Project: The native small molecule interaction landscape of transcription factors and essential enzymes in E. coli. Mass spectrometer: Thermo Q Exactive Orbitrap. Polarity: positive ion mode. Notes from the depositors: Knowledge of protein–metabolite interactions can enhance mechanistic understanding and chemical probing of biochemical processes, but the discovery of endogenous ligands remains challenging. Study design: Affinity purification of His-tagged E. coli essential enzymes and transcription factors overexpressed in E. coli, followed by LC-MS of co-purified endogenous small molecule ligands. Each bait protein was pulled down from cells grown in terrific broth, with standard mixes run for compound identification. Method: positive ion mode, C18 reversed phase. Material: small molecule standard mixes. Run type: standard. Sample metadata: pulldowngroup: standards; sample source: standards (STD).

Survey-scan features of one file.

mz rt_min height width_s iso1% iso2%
272.259 5.50 2.7e4 14 - -
293.137 5.50 2.2e4 50 - -
217.195 5.50 2.1e4 8 - -
313.957 5.50 2.0e4 7 - -
363.288 5.51 6.6e4 9 - -
285.279 5.51 4.7e4 14 - -
249.258 5.51 2.5e4 15 - -
494.255 5.53 9.0e4 11 38 -
343.305 5.53 4.4e4 55 - -
355.320 5.53 2.9e4 4 - -
265.216 5.55 5.4e4 208 - -
310.311 5.55 4.1e4 11 - -
283.283 5.55 3.4e4 9 - -
402.340 5.55 2.6e4 19 - -
321.205 5.55 2.2e4 51 - -
461.252 5.57 2.6e5 4 - -
269.175 5.57 1.0e5 7 - -
323.185 5.57 5.7e4 11 - -
350.267 5.57 3.1e4 7 - -
285.225 5.57 2.4e4 29 - -
250.087 5.59 1.0e5 4 - -
232.076 5.59 8.7e4 4 - -
167.034 5.59 6.8e4 15 - -
379.238 5.59 5.4e4 4 - -
384.194 5.59 5.0e4 4 - -
251.092 5.59 3.3e4 50 - -
367.247 5.59 2.7e4 13 - -
325.236 5.61 2.3e5 7 16 -
429.319 5.61 2.2e5 11 24 -
385.293 5.61 1.3e5 14 24 -
380.338 5.61 8.5e4 13 - -
303.253 5.61 7.5e4 6 - -
381.337 5.61 6.6e4 8 - -
273.185 5.61 4.8e4 11 - -
211.206 5.61 4.2e4 107 - -
363.326 5.61 3.7e4 10 - -
495.390 5.61 2.5e4 9 - -
415.255 5.61 2.5e4 8 - -
151.112 5.61 1.9e4 12 - -
644.496 5.62 1.9e5 13 38 -
